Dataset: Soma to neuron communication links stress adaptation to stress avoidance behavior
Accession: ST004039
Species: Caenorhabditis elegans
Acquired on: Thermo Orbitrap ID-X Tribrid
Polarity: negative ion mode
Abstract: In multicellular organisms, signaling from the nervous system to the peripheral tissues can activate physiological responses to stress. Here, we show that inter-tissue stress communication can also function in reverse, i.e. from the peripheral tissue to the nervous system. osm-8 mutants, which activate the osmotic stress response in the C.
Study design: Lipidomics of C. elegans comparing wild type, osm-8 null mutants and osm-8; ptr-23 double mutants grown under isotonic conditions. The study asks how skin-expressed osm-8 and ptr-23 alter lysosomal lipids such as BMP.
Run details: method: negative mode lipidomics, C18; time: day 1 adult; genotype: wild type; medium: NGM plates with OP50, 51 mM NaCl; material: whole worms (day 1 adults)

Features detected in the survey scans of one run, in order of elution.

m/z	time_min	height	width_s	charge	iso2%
796.512	9.33	7.3e4	11	-	-
714.507	9.36	1.6e5	9	-	-
645.497	9.36	1.1e5	6	-	-
381.373	9.36	6.9e4	50	-	-
972.593	9.36	6.0e4	6	-	-
643.515	9.38	4.7e5	8	1	-
854.581	9.38	1.1e5	29	-	-
555.384	9.41	2.1e5	8	1	-
824.544	9.41	6.5e4	6	-	-
396.348	9.44	1.6e5	8	-	-
812.541	9.44	5.1e4	15	-	-
834.528	9.46	1.6e5	8	1	-
742.502	9.46	1.3e5	8	1	-
780.517	9.46	7.2e4	27	-	-
485.457	9.49	4.0e5	8	1	-
752.522	9.49	2.0e5	9	-	-
697.481	9.49	1.5e5	8	-	-
699.479	9.49	7.5e4	14	-	-
281.103	9.49	5.2e4	27	-	-
850.559	9.51	3.9e5	11	1	-
659.466	9.51	1.1e5	8	-	-
762.565	9.51	9.0e4	8	-	-
847.559	9.51	7.0e4	9	-	-
810.528	9.54	2.7e5	9	1	-
946.577	9.54	1.4e5	27	1	26
599.446	9.54	9.4e4	6	-	-
760.549	9.54	7.6e4	9	-	-
744.554	9.54	5.4e4	14	-	-
566.479	9.56	3.2e5	9	1	-
442.390	9.56	2.4e5	8	-	-
740.523	9.56	1.6e5	12	1	-
366.337	9.59	4.3e5	8	1	-
791.486	9.59	2.8e5	8	1	-
784.512	9.59	8.5e4	9	1	-
758.533	9.59	8.3e4	9	-	-
554.478	9.59	5.9e4	6	-	-
397.295	9.61	5.7e4	370	-	-
734.497	9.64	1.7e5	8	-	-
761.580	9.66	2.6e5	9	1	-
385.150	9.66	5.3e4	127	-	-
